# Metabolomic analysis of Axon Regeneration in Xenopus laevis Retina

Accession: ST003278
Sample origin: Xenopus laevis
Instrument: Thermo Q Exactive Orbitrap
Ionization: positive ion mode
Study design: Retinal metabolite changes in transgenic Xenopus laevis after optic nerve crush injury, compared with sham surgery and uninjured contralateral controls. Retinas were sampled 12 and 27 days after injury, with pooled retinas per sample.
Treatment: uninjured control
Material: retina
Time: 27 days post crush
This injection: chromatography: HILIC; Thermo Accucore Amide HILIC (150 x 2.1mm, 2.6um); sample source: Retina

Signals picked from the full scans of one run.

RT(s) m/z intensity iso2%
256 144.138 1.8e5 -
256 130.122 1.7e5 -
257 155.087 7.7e5 -
257 338.148 4.6e5 -
258 222.169 6.2e5 -
258 199.000 1.5e5 -
262 337.145 1.9e6 -
262 104.107 6.0e5 -
263 117.113 8.3e5 -
263 254.159 5.1e5 -
263 94.065 2.5e5 -
265 84.081 1.8e5 -
267 102.128 7.7e5 -
267 96.064 6.4e5 -
267 91.113 6.3e5 -
267 100.039 2.6e5 -
269 100.087 1.5e6 -
269 129.102 1.3e6 -
269 155.087 1.1e6 -
269 168.126 9.2e5 32
269 196.003 8.5e5 -
269 241.049 7.4e5 -
269 278.066 6.9e5 -
269 131.081 5.4e5 -
269 225.071 2.8e5 15
269 237.030 2.7e5 -
269 165.050 2.5e5 -
269 206.077 1.8e5 -
270 79.990 5.5e5 -
270 124.097 1.8e5 -
271 71.024 5.6e5 -
271 116.107 3.7e5 -
271 80.050 2.2e5 -
271 160.096 1.8e5 -
272 102.128 7.7e5 -
272 84.058 7.3e5 -
272 181.028 2.9e5 -
272 222.054 2.3e5 -
273 90.092 7.5e5 -
273 101.071 4.5e5 -
273 178.107 2.0e5 -
274 106.086 4.2e5 -
275 71.024 3.6e5 -
279 85.076 2.9e5 -
280 79.990 7.2e5 -
280 71.024 4.1e5 -
281 168.123 1.6e5 -
281 84.081 1.5e5 -
284 122.096 3.0e5 -
287 97.076 1.7e6 -
287 134.117 1.6e6 -
287 79.990 1.4e6 7
287 100.087 1.3e6 -
287 337.145 1.1e6 -
287 90.092 9.0e5 -
287 86.097 8.7e5 -
287 115.123 7.9e5 -
287 256.299 7.0e5 -
287 168.126 7.0e5 -
287 352.181 6.0e5 -
287 157.097 6.0e5 -
287 85.076 5.6e5 -
287 332.330 5.2e5 -
287 182.190 5.1e5 -
287 298.309 5.0e5 -
287 114.128 4.6e5 9
287 155.087 4.6e5 -
287 304.299 4.2e5 -
287 139.123 4.0e5 -
287 196.144 3.7e5 -
287 69.045 3.6e5 -
287 127.123 3.5e5 -
287 88.112 3.1e5 -
287 324.150 3.1e5 -
287 183.162 2.7e5 -
287 101.116 2.7e5 -
287 300.325 2.7e5 -
287 170.123 2.5e5 -
287 120.102 2.4e5 -
287 318.291 2.1e5 -
287 169.133 2.1e5 -
287 121.016 1.8e5 -
287 99.092 1.7e5 -
287 319.135 1.6e5 -
287 112.095 1.6e5 -
287 182.128 1.5e5 -
288 212.148 4.5e5 -
288 143.081 1.7e5 -
289 84.058 5.0e5 -
289 222.169 4.7e5 -
291 100.112 2.1e6 -
291 102.128 9.5e5 -
291 138.066 9.2e5 -
292 102.055 2.0e6 -
292 79.990 1.1e6 -
292 83.062 4.6e5 -
293 83.062 2.0e5 -
296 88.076 1.0e6 -
297 104.107 2.1e6 -
297 86.097 5.9e5 -
297 240.180 5.2e5 -
297 278.066 4.9e5 -
297 196.205 4.7e5 -
297 304.299 3.8e5 -
297 298.309 2.7e5 -
298 123.079 2.2e6 -
299 222.169 3.7e5 -
302 79.990 4.6e5 -
302 84.058 1.8e5 -
303 118.123 1.1e6 -
305 95.061 1.0e6 -
306 217.104 1.3e6 -
306 273.166 1.2e6 -
306 144.982 1.1e6 -
306 215.125 8.4e5 -
306 88.076 7.6e5 -
306 256.299 6.0e5 -
306 196.205 5.7e5 -
306 196.144 5.6e5 -
306 255.156 5.4e5 -
306 182.190 5.4e5 -
306 134.117 4.7e5 -
306 146.980 4.7e5 -
306 157.097 4.5e5 -
306 130.097 4.3e5 -
306 79.990 4.3e5 -
306 192.122 4.1e5 -
306 332.330 3.9e5 -
306 304.299 3.5e5 -
306 164.128 3.3e5 -
306 298.310 3.1e5 -
306 313.197 3.0e5 -
306 173.078 2.8e5 -
306 139.123 2.7e5 -
306 319.163 2.4e5 -
306 261.130 2.3e5 -
306 144.102 2.3e5 -
306 132.003 2.2e5 -
306 121.974 2.1e5 -
306 85.076 2.1e5 -
306 300.325 2.0e5 -
306 169.133 1.8e5 -
306 278.568 1.8e5 -
306 129.138 1.7e5 -
306 318.291 1.6e5 -
306 158.964 1.5e5 -
306 194.138 1.5e5 -
315 210.133 9.4e5 -
315 87.092 4.8e5 -
315 82.053 2.1e5 25
315 115.123 1.8e5 -
316 118.123 1.1e6 -
316 256.299 5.7e5 -
316 158.964 3.4e5 -
316 332.330 3.3e5 -
316 157.097 2.3e5 -
316 337.145 2.0e5 -
316 233.118 1.6e5 -
318 273.166 1.3e6 -
318 217.104 1.1e6 -
318 144.982 1.1e6 -
318 210.133 8.9e5 -
318 132.003 8.8e5 -
318 204.226 8.7e5 -
318 166.107 8.5e5 18
318 255.156 7.7e5 -
318 90.977 7.6e5 -
318 104.107 7.4e5 -
318 100.112 6.7e5 -
318 111.092 6.0e5 -
318 106.086 5.5e5 -
318 313.197 5.3e5 -
318 196.205 4.5e5 -
318 172.979 4.4e5 -
318 196.144 3.8e5 -
318 125.107 3.8e5 -
318 182.190 3.5e5 -
318 304.299 3.4e5 -
318 298.309 3.1e5 -
318 130.159 2.8e5 -
318 114.128 2.7e5 -
318 261.130 2.2e5 -
318 114.111 2.2e5 -
318 216.922 2.1e5 -
318 129.138 2.0e5 -
318 102.055 2.0e5 -
318 82.053 1.9e5 -
318 331.208 1.8e5 -
318 305.147 1.7e5 41
318 139.123 1.7e5 -
318 300.325 1.7e5 -
318 130.097 1.7e5 -
318 318.291 1.6e5 32
319 75.100 1.3e6 -
319 226.951 1.0e6 -
319 158.964 7.0e5 -
319 106.046 6.5e5 -
319 215.125 5.1e5 -
319 240.966 4.7e5 -
319 278.066 3.3e5 -
